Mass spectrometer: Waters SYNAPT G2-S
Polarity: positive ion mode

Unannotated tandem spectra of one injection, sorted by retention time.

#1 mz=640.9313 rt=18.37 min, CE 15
MZ: 414.7985, 511.6874, 469.6960, 563.6741, 282.0417, 558.4395, 626.5944, 482.7780, 201.0281, 543.6683, 337.0469, 569.2382, 467.6920, 529.7578, 585.1471, 296.9516, 342.8444, 372.8278
relative abundance: 100, 90, 75, 75, 73, 69, 67, 65, 63, 62, 58, 58, 52, 50, 50, 46, 46, 46

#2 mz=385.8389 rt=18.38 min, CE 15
MZ: 240.9253, 149.0224, 295.8079, 223.9646, 256.8446, 257.7084, 277.8286, 341.8031, 370.9619, 214.8554, 257.8646, 297.8347, 298.8151, 309.8807, 344.8182, 213.8954, 282.8080, 299.8059
relative abundance: 100, 84, 58, 56, 56, 54, 54, 53, 53, 49, 49, 49, 49, 49, 47, 46, 46, 46

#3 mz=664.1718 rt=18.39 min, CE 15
MZ: 130.0491, 412.7787, 566.1909, 598.3517, 439.1638, 513.6083, 254.8969, 254.9090, 494.6884, 544.1296, 591.7444, 502.1358, 425.8385, 289.8595, 341.9875, 185.0388, 344.1125, 646.1543
relative abundance: 100, 75, 61, 56, 49, 49, 47, 47, 47, 47, 47, 44, 42, 41, 41, 37, 37, 37

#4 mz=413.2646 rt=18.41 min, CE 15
MZ: 204.8351, 301.1384, 266.8079, 240.8705, 305.8409, 193.8333, 144.9314, 249.8054, 188.9501, 292.8027, 311.8152, 264.8160, 357.7965, 348.7536, 413.2665, 355.8070, 262.8501, 274.0385
relative abundance: 100, 74, 51, 48, 44, 41, 38, 37, 35, 35, 34, 33, 30, 30, 30, 28, 28, 28

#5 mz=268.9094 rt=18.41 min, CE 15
MZ: 211.8777, 212.8702, 195.0919, 192.9277, 171.8615, 213.1017, 197.1046, 209.8804, 228.8911, 228.8970, 226.9141, 212.8788, 206.0487, 252.9450, 180.9182, 208.8539, 187.8721, 194.9240
relative abundance: 100, 66, 65, 62, 50, 50, 48, 48, 47, 47, 44, 43, 42, 39, 35, 35, 31, 29

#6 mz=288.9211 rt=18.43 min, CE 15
MZ: 191.8818, 140.9538, 206.9053, 220.7675, 229.8763, 132.9064, 128.8725, 229.8900, 253.8910, 255.8732, 250.8361, 186.8826, 226.8982, 119.0355, 188.8361, 211.8688, 156.8939, 182.0950
relative abundance: 100, 86, 81, 78, 78, 75, 69, 69, 64, 61, 58, 53, 52, 50, 50, 50, 47, 44

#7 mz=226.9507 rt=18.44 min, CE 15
MZ: 150.9129, 147.1113, 168.3327
relative abundance: 100, 91, 75

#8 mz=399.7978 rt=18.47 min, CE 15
MZ: 203.9171, 306.8047, 372.1280, 340.7951, 183.8835, 308.8538, 219.8592, 258.8432, 172.8632, 309.8100, 185.2019, 247.3084, 290.7835, 237.0267, 249.8332, 355.8142, 342.9519, 283.2830
relative abundance: 100, 98, 77, 75, 72, 62, 60, 60, 58, 58, 57, 57, 55, 53, 53, 53, 51, 49

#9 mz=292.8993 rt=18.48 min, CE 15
MZ: 189.8779, 191.8672, 255.8769, 186.8452, 127.8869, 208.9039, 192.8653, 258.9009, 125.8878, 234.8480, 258.8922, 232.1430, 250.8362, 210.8822, 169.8617, 125.8927, 132.9055, 201.8822
relative abundance: 100, 83, 79, 69, 67, 67, 62, 60, 58, 57, 54, 52, 52, 50, 43, 41, 40, 40

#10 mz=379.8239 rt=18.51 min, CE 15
MZ: 297.8449, 349.9548, 271.8037, 215.8335, 305.8298, 140.9607, 175.0074, 187.9279, 206.0606, 333.0419, 119.0525, 194.0225, 248.8359, 172.8669, 232.2632, 251.8244, 281.8028, 292.8344
relative abundance: 100, 98, 75, 71, 53, 49, 49, 40, 38, 38, 36, 36, 36, 35, 35, 35, 35, 33

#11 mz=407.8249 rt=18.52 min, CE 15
MZ: 264.8023, 325.8002, 240.0389, 265.7962, 326.7980, 384.8345, 153.9096, 318.8179, 244.8026, 201.9927, 267.7956, 388.8382, 275.8325, 327.7977, 371.8051, 268.1230, 228.8149, 246.8025
relative abundance: 100, 79, 60, 51, 51, 45, 42, 42, 41, 38, 38, 35, 33, 33, 33, 32, 30, 29

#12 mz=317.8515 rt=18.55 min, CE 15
MZ: 279.2136, 205.1449, 262.8598, 128.8769, 190.8506, 248.8803, 136.0635, 184.9300, 279.1235, 266.8773, 299.1835, 196.8432, 178.0768, 209.8465, 290.8874, 148.0617, 161.8667, 174.8762
relative abundance: 100, 98, 78, 61, 56, 56, 51, 49, 46, 44, 44, 41, 39, 39, 39, 37, 37, 37

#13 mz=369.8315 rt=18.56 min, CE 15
MZ: 309.8020, 248.8341, 117.9343, 109.0474, 176.9267, 249.8355, 298.7921, 256.8552, 269.0614, 286.8145, 232.8262, 309.7947, 209.8806, 332.8242, 340.2454, 209.8678, 277.8363, 311.7866
relative abundance: 100, 43, 37, 31, 29, 29, 27, 24, 24, 24, 23, 21, 21, 20, 20, 20, 20, 20

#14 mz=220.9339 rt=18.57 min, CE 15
MZ: 111.8935, 159.9304, 190.1992
relative abundance: 100, 92, 73

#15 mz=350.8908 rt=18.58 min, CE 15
MZ: 218.8590, 165.0515, 233.8344, 204.8378, 192.0542, 227.8298, 238.9261, 274.7904, 189.8494, 272.3192, 336.8441, 182.0493, 274.3246, 309.7926, 247.0776, 206.0103, 206.8204, 294.8087
relative abundance: 100, 84, 71, 69, 66, 66, 66, 66, 64, 62, 62, 60, 59, 57, 55, 52, 52, 52

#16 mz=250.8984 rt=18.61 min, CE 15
MZ: 134.5636, 142.6889, 150.9107, 172.8647, 241.0985
relative abundance: 100, 68, 68, 68, 64

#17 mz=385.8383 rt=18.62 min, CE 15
MZ: 256.8465, 319.3925, 273.8558, 235.0624, 311.8203, 348.1768, 220.8915, 136.0634, 212.8545, 249.8487, 286.8550, 303.3307, 251.7853, 224.8849, 144.8693, 149.0239, 288.8681, 267.8189
relative abundance: 100, 71, 65, 61, 51, 51, 49, 48, 46, 46, 46, 46, 45, 42, 40, 40, 39, 36

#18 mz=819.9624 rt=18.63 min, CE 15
MZ: 724.1146, 759.8503, 617.9667, 760.1342, 631.4212, 701.9799, 688.5927, 695.6197, 664.5804, 654.2095, 398.2516, 740.0756, 591.6572, 617.7179, 508.8126, 767.5871, 781.8889, 707.6594
relative abundance: 100, 87, 85, 79, 77, 77, 70, 68, 66, 64, 57, 53, 51, 51, 49, 49, 49, 49

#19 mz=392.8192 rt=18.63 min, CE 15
MZ: 174.9027, 254.7843, 266.9158, 244.8016, 312.6646, 373.8457, 156.8923, 244.7944, 208.9001, 373.7978, 140.9229, 178.0720, 243.8040, 218.8686, 313.8547, 179.9108, 276.8553, 259.8370
relative abundance: 100, 97, 92, 85, 85, 85, 82, 77, 74, 72, 67, 67, 67, 64, 64, 59, 59, 56

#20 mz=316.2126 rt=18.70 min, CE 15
MZ: 234.8464, 158.9249, 301.1239, 297.8339, 159.9430, 251.8303, 211.8353, 176.0428, 193.8331, 175.8499, 224.8722, 209.8711, 218.8484, 105.0698, 208.8463, 256.8127, 172.8657, 240.8841
relative abundance: 100, 96, 75, 61, 60, 58, 56, 53, 53, 44, 40, 38, 35, 33, 33, 33, 31, 31

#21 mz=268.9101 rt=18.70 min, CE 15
MZ: 209.8709, 191.8754, 132.9048, 196.8296, 193.8672, 204.9075, 184.0701, 210.8828, 185.1272, 177.0603, 209.8646, 134.9999, 112.9037, 116.9463, 206.8988, 252.9415, 194.9113, 198.9350
relative abundance: 100, 84, 70, 56, 44, 43, 41, 41, 36, 33, 32, 30, 27, 25, 25, 25, 24, 24

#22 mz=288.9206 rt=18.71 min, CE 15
MZ: 232.8860, 210.8698, 230.8772, 186.8799, 167.0732, 129.8817, 127.8844, 210.8833, 230.8689, 247.8862, 227.8869, 246.0964, 121.0283, 171.8554, 212.8704, 232.8242, 269.9491, 204.8293
relative abundance: 100, 70, 62, 48, 46, 41, 35, 35, 34, 33, 33, 33, 28, 28, 28, 28, 27, 25

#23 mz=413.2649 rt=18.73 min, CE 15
MZ: 355.8009, 328.8023, 265.8065, 291.8778, 260.9103, 264.8193, 149.1268, 357.8076, 204.8384, 331.8011, 338.7614, 281.8027, 305.7839, 310.2525, 201.9835, 257.8205, 214.0774, 329.7950
relative abundance: 100, 77, 68, 68, 67, 67, 65, 65, 45, 39, 39, 37, 36, 36, 34, 34, 31, 31

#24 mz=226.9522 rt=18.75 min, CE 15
MZ: 149.9065, 176.5020, 107.3492
relative abundance: 100, 48, 40

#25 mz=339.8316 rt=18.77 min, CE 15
MZ: 227.0891, 257.8495, 187.8303, 326.0055, 206.9021, 207.8841, 120.9270, 209.8232, 255.7787, 162.9129, 186.9217, 205.8376, 282.8264, 180.9025, 145.0303, 237.8483, 116.9735, 127.8846
relative abundance: 100, 64, 62, 53, 45, 44, 41, 39, 39, 38, 38, 36, 36, 35, 30, 30, 29, 29

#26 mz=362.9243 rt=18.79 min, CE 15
MZ: 323.8801, 203.0503, 198.9098, 300.8360, 347.8076, 303.8093, 289.8419, 206.8273, 184.8831, 277.7696, 272.8558, 277.7887, 204.8387, 238.8385, 344.7860, 228.8248, 223.8296, 320.8587
relative abundance: 100, 87, 77, 72, 66, 59, 57, 54, 52, 52, 51, 49, 48, 48, 46, 44, 43, 41

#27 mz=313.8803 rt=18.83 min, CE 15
MZ: 271.8361, 273.8843, 107.0888, 223.1087, 217.8528, 158.8965, 296.1142, 253.8359, 206.8298, 220.8292, 249.8301, 278.8221, 187.8363, 187.9330, 190.8355, 192.8789, 214.8239, 258.8958
relative abundance: 100, 92, 68, 66, 64, 60, 60, 58, 54, 48, 46, 44, 42, 42, 42, 40, 40, 40

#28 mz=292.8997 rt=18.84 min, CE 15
MZ: 209.8736, 213.8558, 175.0421, 224.9081, 218.8234, 174.8831, 132.0812, 211.8925, 176.1375, 256.8768, 250.8400, 179.1137, 129.0635, 250.8651, 255.8744, 234.8396, 213.8773, 216.0957
relative abundance: 100, 38, 27, 26, 23, 21, 19, 19, 18, 18, 17, 17, 16, 15, 15, 14, 13, 13

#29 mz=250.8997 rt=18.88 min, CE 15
MZ: 132.9003, 235.1480, 133.9114, 129.8543, 109.9986, 168.8691, 194.2186, 240.0702
relative abundance: 100, 75, 67, 66, 53, 50, 42, 42

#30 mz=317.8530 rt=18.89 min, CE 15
MZ: 258.7092, 217.9296, 176.9057, 148.0625, 146.0838, 174.8778, 229.8705, 234.1072, 214.8884, 257.8557, 167.8630, 221.8867, 172.8628, 190.8772, 222.8832, 239.8750, 140.9194, 224.8774
relative abundance: 100, 74, 66, 62, 51, 51, 46, 43, 41, 41, 36, 36, 34, 34, 33, 33, 31, 31
